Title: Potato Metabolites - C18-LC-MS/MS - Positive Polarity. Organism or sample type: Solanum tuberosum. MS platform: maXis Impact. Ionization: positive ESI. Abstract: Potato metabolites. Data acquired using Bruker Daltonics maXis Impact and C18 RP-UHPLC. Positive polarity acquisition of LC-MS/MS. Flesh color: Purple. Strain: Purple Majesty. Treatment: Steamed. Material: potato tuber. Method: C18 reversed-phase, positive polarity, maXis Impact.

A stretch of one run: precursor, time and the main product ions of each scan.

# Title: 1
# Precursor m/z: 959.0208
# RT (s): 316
147.0429(0.09)
197.0909(0.13)
215.1014(0.25)
268.1300(0.23)
274.1378(0.06)
286.1388(0.35)
287.1449(0.07)
293.1012(0.08)
317.0638(0.07)
369.1769(0.20)
387.1880(0.16)
452.2134(0.29)
453.2177(0.09)
470.2222(0.41)
471.2267(0.13)
488.2303(0.06)
583.3094(0.18)
601.3597(0.08)
688.3521(0.08)
783.4217(0.08)
929.5333(0.07)
959.0220(1.00)

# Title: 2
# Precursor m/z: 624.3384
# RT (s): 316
120.0796(0.04)
129.1006(0.03)
166.0864(0.06)
185.1649(0.03)
187.1064(0.02)
253.1169(0.06)
326.1694(0.03)
393.9682(0.04)
415.9731(0.02)
455.9867(0.03)
475.9922(0.04)
477.9896(0.06)
540.0055(0.13)
541.0096(0.02)
558.0176(0.05)
570.3231(0.02)
622.0274(1.00)

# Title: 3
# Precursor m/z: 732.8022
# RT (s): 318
86.0952(0.18)
116.0682(0.23)
120.0781(0.27)
136.0750(0.36)
176.1068(0.43)
183.1493(0.20)
186.0911(0.23)
197.1236(0.28)
229.1143(0.19)
249.1208(0.22)
389.2231(0.19)
424.2135(0.20)
446.7327(1.00)
447.2340(0.47)
447.7367(0.30)
489.2757(0.27)
503.2708(0.29)
503.7690(0.20)
559.8083(0.20)
601.3454(0.21)
622.0213(0.31)
696.3788(0.19)

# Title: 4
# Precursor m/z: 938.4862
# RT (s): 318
103.0552(0.14)
129.1005(0.23)
134.0526(0.13)
136.0722(0.19)
147.0436(1.00)
159.0864(0.14)
173.0952(0.14)
175.1134(0.14)
233.1107(0.13)
261.1267(0.16)
275.0952(0.13)
293.1021(0.38)
294.1051(0.23)
317.0639(0.75)
318.0703(0.38)
319.0627(0.19)
377.1646(0.21)
461.2121(0.16)
479.1206(0.20)
628.3258(0.17)
646.1337(0.14)
938.4838(0.32)

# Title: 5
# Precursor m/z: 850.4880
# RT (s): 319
112.0863(0.01)
114.0547(0.01)
147.0396(0.02)
159.0897(0.01)
169.1047(0.01)
194.1308(0.01)
219.1312(0.01)
242.1057(0.01)
275.0886(0.01)
294.1413(0.01)
342.1212(0.01)
372.1817(0.01)
383.2331(0.01)
439.2743(0.01)
638.8632(0.01)
696.0179(0.01)
746.7546(0.01)
783.5803(0.01)
831.3175(0.01)
836.0596(0.01)
848.0023(0.01)
850.4871(1.00)

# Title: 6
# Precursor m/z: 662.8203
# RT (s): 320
120.0786(0.06)
128.1030(0.03)
129.1005(0.08)
173.1267(0.36)
174.1276(0.05)
201.1216(0.12)
202.0810(0.04)
230.0755(0.07)
233.1634(0.03)
240.1323(0.03)
244.1268(0.04)
263.1369(1.00)
264.1407(0.18)
359.1121(0.06)
373.1714(0.04)
376.1859(0.03)
391.1902(0.04)
430.1876(0.04)
476.2859(0.03)
504.2764(0.04)
559.2301(0.05)
602.2356(0.05)

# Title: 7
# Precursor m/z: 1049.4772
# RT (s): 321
130.0606(0.21)
147.0422(0.29)
147.0625(0.18)
148.0474(0.12)
204.0860(0.13)
211.1401(0.13)
240.0927(0.11)
243.0949(0.11)
263.1369(0.11)
293.0980(0.26)
305.0636(0.15)
317.0651(0.13)
411.2916(0.19)
429.2997(0.30)
430.2999(0.17)
543.2484(0.11)
723.4303(0.16)
737.4031(0.13)
883.4463(0.17)
884.4676(0.16)
1047.5630(0.14)
1049.4764(1.00)

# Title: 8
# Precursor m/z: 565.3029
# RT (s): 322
86.0976(0.16)
120.0794(0.39)
129.0999(0.60)
173.1299(0.13)
188.1456(0.13)
197.1316(0.12)
201.1213(0.12)
207.0629(0.52)
209.0910(0.20)
216.0972(0.13)
225.1692(0.36)
226.1613(0.12)
235.1059(0.20)
245.0880(0.14)
253.1664(0.19)
263.1387(1.00)
264.1412(0.41)
337.1412(0.13)
351.1065(0.14)
369.2602(0.17)
470.3081(0.25)
477.7741(0.13)

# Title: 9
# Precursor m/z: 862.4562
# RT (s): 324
87.1038(0.02)
120.0776(0.02)
147.0474(0.04)
148.0739(0.02)
175.1182(0.03)
198.0830(0.02)
213.0850(0.02)
226.1547(0.02)
233.1483(0.02)
265.1442(0.02)
293.1028(0.03)
342.2269(0.02)
358.1917(0.02)
360.2436(0.02)
486.2372(0.02)
618.6799(0.02)
678.6945(0.02)
793.0923(0.02)
841.9275(0.02)
859.4494(0.02)
860.4838(0.02)
862.4555(1.00)

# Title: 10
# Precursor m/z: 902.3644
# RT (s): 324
136.0741(0.46)
147.0444(0.18)
159.0922(0.15)
169.0715(0.21)
181.0967(0.20)
188.0787(0.14)
262.1205(0.27)
270.1118(0.13)
282.1043(0.31)
300.1168(0.14)
398.3139(0.12)
399.1591(0.14)
450.1722(0.13)
468.1868(0.52)
469.1775(0.14)
470.2067(0.13)
496.1788(0.26)
514.1902(1.00)
515.1910(0.30)
531.2211(0.14)
577.3784(0.15)
902.3688(0.18)

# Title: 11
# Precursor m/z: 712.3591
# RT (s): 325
84.0828(0.04)
110.0703(0.03)
120.0803(0.04)
128.1064(0.03)
129.1012(0.04)
173.1268(0.13)
183.1117(0.08)
201.1217(0.17)
230.0773(0.04)
235.1031(0.03)
240.1327(0.03)
245.0808(0.03)
263.1385(1.00)
264.1413(0.19)
265.1452(0.03)
282.1797(0.07)
329.1442(0.03)
359.1198(0.04)
373.1740(0.03)
504.2822(0.03)
602.2433(0.03)
603.2402(0.03)

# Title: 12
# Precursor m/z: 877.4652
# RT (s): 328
129.1009(0.18)
136.0752(0.24)
141.1045(0.35)
147.0429(0.38)
167.0340(0.26)
169.0969(0.15)
243.1963(0.16)
273.1648(0.15)
293.1053(0.23)
305.1758(0.17)
331.1158(0.16)
363.1728(0.15)
415.1955(0.19)
433.2090(0.20)
477.2275(0.42)
504.3053(0.15)
527.2614(0.19)
738.3801(0.16)
800.3777(0.18)
837.4543(0.15)
868.9560(0.21)
877.4714(1.00)

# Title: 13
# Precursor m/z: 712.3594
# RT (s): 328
110.0706(0.53)
129.1002(0.25)
130.0530(0.25)
156.0744(0.22)
169.1335(0.24)
173.1275(0.31)
183.1103(0.21)
185.0921(0.26)
199.1025(0.20)
215.1026(0.22)
226.1180(0.20)
263.1382(1.00)
264.1385(0.23)
298.1751(0.21)
300.1221(0.21)
364.1992(0.32)
371.2256(0.21)
377.7025(0.37)
378.1991(0.22)
434.2445(0.21)
543.3082(0.42)
618.3334(0.22)

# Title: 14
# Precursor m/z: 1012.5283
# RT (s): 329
211.1412(0.18)
244.0928(0.17)
326.1705(0.53)
343.1635(0.18)
423.1553(0.16)
425.2390(0.18)
440.1790(0.17)
457.2017(0.27)
554.2525(0.19)
556.3325(0.92)
557.3387(0.48)
650.3168(0.16)
667.3386(0.19)
765.3423(0.17)
782.3654(0.37)
864.4074(0.19)
865.4339(0.15)
881.4362(0.63)
882.4467(0.43)
883.4380(0.15)
1008.2062(0.17)
1012.5292(1.00)

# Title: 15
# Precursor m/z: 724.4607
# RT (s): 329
104.0690(0.05)
105.0739(0.04)
120.0813(0.06)
159.0870(0.06)
163.0590(0.06)
169.1332(0.04)
177.0482(0.10)
186.1238(0.08)
191.1750(0.05)
195.1126(0.04)
214.1166(0.06)
285.1552(0.06)
286.1484(0.04)
302.1792(0.07)
323.1180(0.04)
372.1848(0.04)
383.2264(0.08)
426.2332(0.04)
583.2908(0.04)
622.0304(0.17)
722.4412(0.07)
724.4609(1.00)

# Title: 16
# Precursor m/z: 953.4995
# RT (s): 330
147.0480(0.09)
157.0957(0.08)
185.0982(0.09)
213.0848(0.10)
230.1127(1.00)
231.1145(0.14)
293.1049(0.13)
344.1728(0.10)
415.1856(0.11)
570.7800(0.11)
579.2864(0.08)
626.8217(0.15)
636.3338(0.12)
664.3476(0.08)
692.3711(0.14)
692.8752(0.09)
693.3778(0.08)
765.9032(0.13)
766.3947(0.12)
796.4082(0.16)
949.5063(0.08)
949.8304(0.08)

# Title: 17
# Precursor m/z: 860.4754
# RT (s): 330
84.0484(0.04)
86.0947(0.03)
104.0477(0.06)
110.0725(0.04)
147.0459(0.09)
147.0779(0.04)
175.1604(0.03)
185.0866(0.03)
186.1214(0.04)
187.1019(0.03)
197.1228(0.04)
219.1337(0.04)
241.0318(0.03)
293.0985(0.05)
355.1798(0.03)
396.2257(0.03)
489.2983(0.04)
662.1897(0.04)
694.3450(0.03)
823.4274(0.04)
857.4664(0.04)
860.4752(1.00)

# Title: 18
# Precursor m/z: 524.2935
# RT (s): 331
85.0289(0.06)
97.0292(0.04)
127.0382(0.04)
129.0528(0.05)
145.0495(0.05)
147.0656(0.02)
398.3412(1.00)
399.3443(0.30)
400.3507(0.05)

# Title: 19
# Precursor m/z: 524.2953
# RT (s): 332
83.0500(0.02)
85.0305(0.06)
86.0981(0.03)
97.0291(0.03)
99.0448(0.04)
103.0354(0.04)
127.0386(0.05)
129.0529(0.06)
130.0634(0.03)
133.1014(0.03)
136.0754(0.03)
147.0652(0.04)
163.0621(0.02)
183.1216(0.03)
201.1198(0.03)
255.0858(0.03)
263.1434(0.04)
396.3215(0.02)
397.3331(0.02)
398.3415(1.00)
399.3440(0.38)
400.3531(0.04)

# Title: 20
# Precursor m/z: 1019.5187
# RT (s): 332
129.1000(0.28)
147.0409(0.21)
147.0743(0.49)
159.0892(0.29)
204.0915(0.21)
215.1386(0.48)
246.1432(0.41)
276.1674(0.27)
293.1048(0.19)
299.1299(0.21)
317.0636(0.26)
462.2486(0.20)
487.3258(0.61)
488.3382(0.20)
541.2590(0.27)
559.2711(0.51)
672.3502(0.28)
898.4587(0.22)
946.4776(0.27)
946.9858(0.23)
1010.5143(0.24)
1019.5157(1.00)

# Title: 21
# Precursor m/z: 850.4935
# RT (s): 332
109.0969(0.03)
127.0375(0.04)
136.0795(0.04)
146.0629(0.06)
165.0925(0.03)
171.1105(0.04)
189.1637(0.04)
231.1127(0.04)
241.1522(0.03)
245.1300(0.04)
263.1414(0.05)
280.1360(0.03)
297.1854(0.05)
315.1968(0.05)
397.2312(0.03)
446.7600(0.03)
598.6959(0.03)
755.8770(0.03)
847.4696(0.06)
848.3383(0.03)
848.4761(0.24)
850.4922(1.00)

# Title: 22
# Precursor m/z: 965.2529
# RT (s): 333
113.0596(0.15)
120.0823(0.22)
129.1041(0.17)
130.0634(0.14)
147.0427(1.00)
148.0444(0.24)
159.1194(0.17)
173.0694(0.15)
201.1244(0.16)
264.1514(0.16)
293.1013(0.84)
294.1092(0.50)
303.0547(0.20)
317.0675(0.45)
384.3252(0.14)
479.1125(0.14)
493.0969(0.15)
563.8346(0.14)
613.2956(0.18)
690.9383(0.14)
962.5070(0.14)
963.0103(0.15)

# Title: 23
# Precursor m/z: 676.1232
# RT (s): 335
86.0971(0.26)
133.0581(0.09)
136.0748(0.38)
147.1123(0.10)
185.1651(1.00)
187.0911(0.10)
199.1074(0.48)
201.1230(0.19)
213.1606(0.57)
214.1618(0.10)
227.1018(0.92)
228.1022(0.14)
235.1415(0.24)
244.0881(0.13)
279.2333(0.30)
297.2441(0.15)
326.1706(0.31)
326.2525(0.09)
350.2171(0.14)
594.5714(0.12)
594.8165(0.16)
595.0606(0.12)

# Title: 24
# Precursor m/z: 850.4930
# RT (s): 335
848.4762(0.01)
850.4943(1.00)

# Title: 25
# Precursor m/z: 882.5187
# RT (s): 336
98.0638(0.03)
109.1032(0.03)
120.0788(0.03)
147.0469(0.05)
167.0900(0.03)
199.1537(0.02)
211.1443(0.03)
212.1024(0.02)
233.1425(0.02)
244.1008(0.02)
361.2422(0.02)
662.7989(0.03)
759.8998(0.03)
768.8985(0.02)
821.1045(0.02)
825.8345(0.02)
866.4948(0.05)
867.4905(0.03)
868.5043(0.08)
869.5281(0.04)
880.5500(0.02)
882.5181(1.00)

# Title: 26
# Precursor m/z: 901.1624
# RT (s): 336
129.0569(0.06)
147.0435(0.06)
185.1662(0.13)
199.1082(0.06)
213.1577(0.13)
227.0979(0.08)
287.0497(0.08)
309.1183(0.07)
326.2592(0.05)
380.3264(0.07)
381.3286(0.08)
449.0858(0.09)
792.4174(0.06)
793.0803(0.06)
866.4825(0.07)
868.5049(1.00)
869.5078(0.59)
870.5060(0.17)
890.4850(0.36)
891.4887(0.11)
892.5042(0.06)
898.5117(0.07)

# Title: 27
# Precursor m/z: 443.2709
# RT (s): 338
85.0288(0.04)
129.0545(0.04)
398.3416(1.00)
399.3448(0.29)
400.3467(0.04)

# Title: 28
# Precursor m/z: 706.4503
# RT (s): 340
201.1234(0.01)
704.4347(0.01)
706.4499(1.00)

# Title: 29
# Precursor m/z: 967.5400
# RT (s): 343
115.0757(0.04)
129.0555(0.04)
145.0478(0.03)
147.0638(0.10)
167.1036(0.05)
253.1949(0.21)
254.1973(0.05)
271.2050(0.19)
272.2099(0.03)
309.1188(0.05)
397.3087(0.09)
415.3207(0.12)
416.3202(0.06)
577.3770(0.05)
578.3772(0.03)
723.4257(0.04)
852.5078(1.00)
853.5126(0.51)
854.5127(0.17)
855.5168(0.05)
885.4802(0.08)
886.4874(0.04)

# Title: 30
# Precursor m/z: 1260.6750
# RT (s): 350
129.1005(0.15)
227.1758(0.17)
299.1304(0.15)
332.1515(0.21)
362.1723(0.17)
475.2608(0.14)
518.2963(0.22)
546.2933(0.18)
588.3358(0.21)
616.3348(0.34)
617.3288(0.28)
618.3173(0.17)
618.3569(0.14)
631.3790(0.20)
659.3715(0.31)
660.3817(0.46)
778.4373(0.19)
806.4357(0.62)
807.4454(0.23)
942.9980(0.15)
1251.8356(0.14)
1260.6713(1.00)

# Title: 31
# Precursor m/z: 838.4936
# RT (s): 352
118.0998(0.01)
120.0827(0.02)
121.0984(0.01)
127.0559(0.01)
136.0747(0.01)
145.0505(0.01)
159.0954(0.01)
174.0673(0.01)
243.1322(0.01)
317.0688(0.01)
423.2155(0.01)
433.2095(0.01)
433.2592(0.01)
445.2625(0.01)
449.7697(0.01)
478.2781(0.01)
652.7167(0.01)
775.0703(0.01)
836.1403(0.01)
836.3663(0.01)
836.9816(0.01)
838.4930(1.00)

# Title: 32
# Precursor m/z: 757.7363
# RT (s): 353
105.0744(0.17)
110.0706(0.41)
110.0933(0.20)
120.0779(0.18)
127.0395(0.17)
129.1014(0.19)
156.1014(0.21)
213.1641(0.18)
227.1691(0.19)
326.1684(0.20)
433.2147(0.21)
578.3006(0.16)
616.3528(0.17)
622.0353(0.27)
644.8364(0.16)
648.3477(0.16)
648.6605(0.29)
648.9877(0.17)
682.6903(0.19)
720.3691(0.29)
752.3867(0.16)
757.7338(1.00)

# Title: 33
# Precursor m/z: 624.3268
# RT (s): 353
129.1006(0.02)
173.1271(0.04)
245.1271(0.03)
331.9532(0.02)
351.9590(0.03)
393.9693(0.04)
413.9768(0.03)
415.9717(0.02)
455.9895(0.03)
475.9929(0.05)
477.9873(0.07)
540.0048(0.18)
541.0074(0.03)
558.0154(0.05)
622.0289(1.00)

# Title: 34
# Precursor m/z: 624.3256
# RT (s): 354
331.9517(0.03)
351.9604(0.02)
393.9683(0.03)
413.9744(0.02)
415.9715(0.03)
455.9845(0.03)
475.9932(0.03)
477.9876(0.05)
540.0053(0.14)
541.0077(0.03)
558.0153(0.06)
622.0280(1.00)

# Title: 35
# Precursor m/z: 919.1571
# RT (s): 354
86.0957(0.11)
136.0762(0.24)
147.0433(0.13)
159.0738(0.12)
183.1493(0.16)
187.0687(0.16)
198.1363(0.11)
199.1900(0.15)
205.0954(0.11)
211.1446(0.29)
229.1189(0.14)
317.0631(0.17)
326.1900(0.12)
527.2643(0.12)
637.8875(0.11)
756.4552(0.11)
903.5601(0.11)
913.1412(0.11)
913.4913(0.12)
913.8259(0.11)
916.4680(0.11)
919.1592(1.00)

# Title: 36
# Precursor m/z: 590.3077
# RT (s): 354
120.0792(0.38)
129.1023(0.71)
136.0738(0.40)
187.1048(0.58)
201.1216(0.44)
217.1335(0.58)
218.1448(0.52)
219.1515(0.47)
226.1156(0.54)
244.1272(0.45)
245.1289(1.00)
246.1354(0.45)
247.1408(0.65)
271.1505(0.29)
344.1902(0.52)
365.1020(0.35)
404.1795(0.31)
411.2601(0.49)
491.2684(0.36)
492.2709(0.29)
499.3127(0.29)
555.2592(0.42)

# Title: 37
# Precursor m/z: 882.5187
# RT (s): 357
84.0806(0.04)
86.0965(0.04)
115.0834(0.03)
116.0731(0.04)
120.0824(0.04)
130.0453(0.03)
136.0759(0.04)
159.0806(0.03)
186.0923(0.04)
261.1560(0.04)
265.1477(0.03)
265.1833(0.03)
413.4839(0.03)
466.2629(0.03)
542.9091(0.04)
614.3310(0.03)
706.3791(0.03)
713.4091(0.03)
842.3206(0.03)
879.4880(0.03)
880.5057(0.05)
882.5152(1.00)

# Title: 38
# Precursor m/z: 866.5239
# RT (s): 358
86.0997(0.01)
101.0696(0.01)
120.0818(0.03)
132.0963(0.01)
136.0782(0.01)
141.8712(0.01)
171.1105(0.01)
173.1295(0.02)
187.1563(0.01)
201.1219(0.02)
207.1034(0.01)
216.1173(0.01)
217.1315(0.02)
245.1295(0.02)
315.1924(0.01)
344.1935(0.01)
389.2276(0.02)
509.2734(0.02)
510.2816(0.02)
707.3941(0.01)
864.4949(0.02)
866.5240(1.00)

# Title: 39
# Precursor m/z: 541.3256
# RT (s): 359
84.0414(0.15)
87.0983(0.18)
101.1096(0.14)
120.0796(1.00)
129.1012(0.40)
136.0741(0.20)
149.1016(0.17)
217.1331(0.77)
218.1466(0.42)
219.1476(0.30)
233.1623(0.52)
245.1277(0.91)
247.1432(0.36)
271.2106(0.16)
283.2740(0.14)
328.1430(0.14)
344.1994(0.24)
394.2056(0.15)
411.7487(0.15)
463.2738(0.16)
491.2722(0.20)
492.2550(0.22)

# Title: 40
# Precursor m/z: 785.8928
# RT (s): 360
120.0789(0.20)
166.0871(0.16)
173.1278(0.77)
201.1221(0.24)
217.1326(0.71)
218.1354(0.13)
219.1486(0.10)
245.1280(1.00)
246.1312(0.16)
247.1413(0.15)
265.1544(0.39)
266.1553(0.10)
316.2007(0.12)
344.1971(0.44)
345.1993(0.12)
430.1932(0.11)
509.2726(0.65)
510.2758(0.22)
523.7408(0.10)
559.2347(0.11)
580.2820(0.12)
580.7839(0.12)

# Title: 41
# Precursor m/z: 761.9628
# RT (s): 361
86.0959(0.24)
155.0815(0.66)
156.0865(0.22)
157.1324(0.18)
173.1289(0.83)
227.1764(0.22)
240.1697(0.68)
245.1273(0.19)
245.1859(0.78)
268.1643(1.00)
269.1639(0.19)
287.1040(0.22)
353.2510(0.21)
381.2480(0.35)
469.2072(0.20)
492.3058(0.20)
512.3453(0.99)
583.3269(0.31)
583.8251(0.19)
622.0244(0.52)
639.8770(0.31)
640.3754(0.23)

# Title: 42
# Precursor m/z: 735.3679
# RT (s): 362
116.0790(0.14)
120.0794(0.16)
166.0851(0.18)
182.0823(0.40)
214.1175(0.17)
217.1322(0.65)
218.1354(0.21)
219.1496(0.21)
245.1262(1.00)
246.1268(0.19)
265.1541(0.42)
329.1380(0.35)
344.1959(0.17)
345.2032(0.14)
390.2642(0.19)
458.1854(0.19)
467.2405(0.15)
504.2804(0.16)
509.2791(0.32)
510.2758(0.14)
529.7650(0.24)
622.0363(0.25)

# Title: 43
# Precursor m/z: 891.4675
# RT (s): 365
129.1019(0.63)
136.0736(0.40)
147.1108(0.22)
201.1300(0.37)
217.1313(0.29)
218.1488(1.00)
233.1682(0.22)
245.1262(0.47)
246.1296(0.26)
302.1603(0.21)
331.2341(0.27)
344.1968(0.32)
478.2921(0.23)
491.2630(0.26)
577.3606(0.31)
604.3513(0.21)
796.3657(0.29)
821.4871(0.47)
859.9200(0.24)
868.9257(0.26)
869.4176(0.32)
891.4672(0.71)

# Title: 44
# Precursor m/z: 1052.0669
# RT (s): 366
129.1027(0.20)
172.1055(0.17)
204.0774(0.16)
209.0912(0.25)
226.1222(0.18)
227.1032(0.26)
245.1121(0.43)
283.1417(0.28)
299.1729(0.15)
316.1834(0.22)
326.1779(0.21)
367.1700(0.15)
396.2238(0.16)
398.3540(0.16)
416.3259(0.27)
417.3293(0.15)
418.3321(0.17)
879.9962(0.29)
880.4840(0.27)
880.9842(0.16)
988.5044(0.15)
1052.0713(1.00)

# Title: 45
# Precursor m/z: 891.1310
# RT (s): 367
99.0844(0.19)
103.0381(0.27)
120.0799(0.32)
129.1008(1.00)
136.0742(0.21)
138.0605(0.21)
159.0787(0.18)
201.1219(0.21)
217.1403(0.23)
218.1496(0.48)
245.1275(0.32)
344.1951(0.32)
345.2018(0.26)
491.2744(0.31)
503.2741(0.18)
699.1368(0.17)
802.4335(0.17)
821.4934(0.24)
870.4202(0.21)
887.5289(0.42)
888.5406(0.26)
891.1310(0.87)

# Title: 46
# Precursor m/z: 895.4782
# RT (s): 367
86.0308(0.39)
116.0753(0.64)
129.1022(1.00)
130.0991(0.44)
136.0752(0.64)
155.0846(0.40)
159.0367(0.40)
171.1287(0.40)
217.1313(0.62)
218.1491(0.74)
235.1060(0.39)
242.2001(0.55)
245.1290(0.57)
341.2487(0.43)
344.1989(0.66)
491.2632(0.39)
604.3689(0.55)
688.3693(0.40)
796.4058(0.40)
861.9363(0.55)
892.1212(0.53)
892.7885(0.60)

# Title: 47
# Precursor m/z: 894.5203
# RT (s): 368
84.0433(0.02)
84.0805(0.05)
101.1096(0.03)
121.0876(0.02)
129.1006(0.06)
217.1329(0.03)
218.1494(0.08)
234.1576(0.02)
245.1284(0.06)
246.1470(0.02)
317.0682(0.03)
344.1967(0.06)
478.3094(0.02)
610.8666(0.02)
802.8889(0.03)
853.4196(0.03)
862.4059(0.03)
868.8978(0.02)
891.1371(0.04)
891.4626(0.03)
891.8055(0.04)
894.5200(1.00)

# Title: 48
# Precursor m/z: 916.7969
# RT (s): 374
102.0555(0.19)
243.1283(0.18)
260.1974(0.43)
261.0934(0.21)
301.1146(0.22)
373.2829(0.22)
374.1728(0.18)
487.3239(0.33)
574.7499(0.33)
575.2498(0.19)
631.7747(0.22)
632.2760(0.20)
673.3861(1.00)
674.3865(0.19)
697.8236(0.35)
761.8215(0.51)
762.3208(0.31)
772.4615(0.54)
773.4577(0.26)
861.3950(0.18)
900.5017(0.44)
901.5247(0.19)

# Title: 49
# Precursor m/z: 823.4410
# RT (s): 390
120.0805(0.83)
165.1034(0.22)
183.1117(0.29)
185.1633(0.48)
213.1614(0.25)
229.1173(1.00)
244.0923(0.55)
247.1277(0.43)
258.1075(0.45)
276.1343(0.58)
326.1700(0.47)
357.1765(0.61)
358.1362(0.26)
375.1875(0.55)
389.2200(0.24)
405.1770(0.42)
456.2419(0.31)
522.2528(0.27)
523.2474(0.27)
554.3040(0.29)
570.2863(0.37)
635.3388(0.23)

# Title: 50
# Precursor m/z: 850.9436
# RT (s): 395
86.0966(0.57)
120.0802(0.82)
129.0653(0.35)
129.1022(0.51)
136.0753(0.44)
143.1153(0.38)
165.1041(0.40)
171.1095(0.36)
185.1289(0.57)
229.1176(1.00)
276.1362(0.66)
284.1953(0.45)
298.1215(0.34)
326.1671(0.57)
358.1339(0.43)
503.7659(0.36)
523.2678(0.38)
539.2776(0.45)
641.3287(0.62)
642.3301(0.36)
710.7988(0.34)
820.1475(0.36)

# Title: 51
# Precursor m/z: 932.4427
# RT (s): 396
126.0567(0.12)
138.0531(0.18)
197.1287(0.15)
228.1329(0.14)
261.0960(0.13)
317.0652(1.00)
317.1740(0.13)
319.0689(0.12)
446.1845(0.12)
458.9033(0.12)
479.1171(0.17)
571.3239(0.13)
600.8372(0.12)
603.3547(0.12)
618.7646(0.13)
629.8533(0.13)
724.3005(0.13)
759.4393(0.16)
771.2007(0.38)
772.2254(0.15)
781.0942(0.12)
783.8807(0.12)

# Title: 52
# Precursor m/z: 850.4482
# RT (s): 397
86.0971(0.62)
116.0698(0.92)
120.0811(0.63)
129.0991(0.61)
136.0698(0.73)
139.0857(0.51)
157.1351(1.00)
165.1039(0.64)
186.0841(0.65)
186.1268(0.55)
201.1314(0.54)
240.1483(0.49)
245.1288(0.52)
284.1955(0.66)
326.1729(0.85)
375.2008(0.80)
398.2429(0.50)
641.3137(0.56)
661.3867(0.52)
792.9979(0.56)
818.4172(0.50)
848.0665(0.53)

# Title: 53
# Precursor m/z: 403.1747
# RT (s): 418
83.0509(0.13)
86.0972(0.11)
91.0558(0.10)
105.0719(0.19)
110.0727(0.11)
115.9631(0.14)
117.9580(0.10)
119.0483(1.00)
120.0526(0.16)
120.0700(0.14)
121.0608(0.15)
135.9680(0.08)
136.0701(0.09)
140.0275(0.12)
147.1148(0.08)
156.8924(0.08)
158.9538(0.09)
275.1375(0.08)
313.0347(0.08)
323.2340(0.08)
330.9691(0.08)
341.2411(0.09)

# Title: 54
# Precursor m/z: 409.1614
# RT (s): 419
98.0598(0.08)
112.0890(0.11)
129.0991(0.08)
132.1008(0.08)
148.0787(0.08)
164.9275(0.08)
175.9639(0.09)
181.0457(0.08)
189.9767(0.08)
212.0819(0.08)
212.9225(0.08)
246.7451(0.10)
251.9381(0.09)
263.1503(0.09)
268.9654(0.08)
273.1588(0.09)
281.1494(0.08)
283.8296(0.11)
297.1299(0.08)
357.2103(0.13)
359.2510(0.13)
409.1608(1.00)

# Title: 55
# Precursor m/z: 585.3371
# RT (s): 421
115.0386(0.09)
123.1146(0.26)
129.1037(0.10)
131.1154(0.05)
139.1161(0.06)
159.0648(0.14)
162.0801(0.06)
176.0968(0.10)
202.1095(0.09)
207.1089(0.07)
216.1237(1.00)
217.1252(0.06)
218.1213(0.07)
242.1449(0.10)
293.0961(0.06)
311.0048(0.06)
324.2229(0.08)
371.2158(0.07)
372.2278(0.06)
525.6700(0.06)
558.0076(0.18)
585.3439(0.23)

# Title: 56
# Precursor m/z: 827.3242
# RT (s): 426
119.0503(0.06)
147.0088(0.05)
157.0394(0.06)
163.0764(0.06)
203.0487(0.12)
214.1487(0.05)
229.1174(0.10)
230.0860(0.08)
312.1945(0.06)
411.7591(0.06)
425.1573(1.00)
425.2160(0.12)
426.1599(0.39)
427.1675(0.09)
450.2633(0.07)
458.8092(0.07)
568.2432(0.06)
575.2750(0.06)
593.2155(0.05)
683.0165(0.06)
698.4058(0.06)
755.7076(0.06)

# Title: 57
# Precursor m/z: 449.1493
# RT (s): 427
83.0490(0.11)
117.0713(0.07)
141.0670(0.09)
144.8924(0.08)
147.1175(0.08)
151.0311(0.10)
151.1552(0.08)
163.0129(0.16)
175.0129(0.10)
193.0225(0.08)
195.1416(0.07)
221.0469(0.09)
243.0811(0.11)
249.0930(0.07)
254.9832(0.07)
319.0330(0.11)
337.0220(1.00)
338.0283(0.12)
338.0636(0.11)
393.0829(0.49)
394.0920(0.12)
395.0981(0.07)

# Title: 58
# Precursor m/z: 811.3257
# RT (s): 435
409.1622(0.17)
410.1668(0.04)
425.1365(1.00)
426.1407(0.28)
427.1377(0.13)
428.1393(0.02)

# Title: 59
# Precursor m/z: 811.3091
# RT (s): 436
409.1622(0.07)
425.1363(1.00)
426.1389(0.33)
427.1350(0.14)
428.1372(0.02)

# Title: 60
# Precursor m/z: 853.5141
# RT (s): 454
100.9496(0.27)
103.0542(0.24)
116.0645(0.24)
129.1045(0.18)
143.1190(0.33)
170.0224(0.20)
173.0955(0.22)
185.0460(0.22)
235.1037(0.30)
242.1938(0.19)
256.1277(0.19)
269.1286(0.19)
289.0085(0.32)
385.1781(0.19)
454.2974(0.21)
553.2568(0.24)
568.8218(0.20)
589.1111(0.21)
777.4249(0.22)
850.5060(0.24)
851.4858(0.29)
853.5068(1.00)
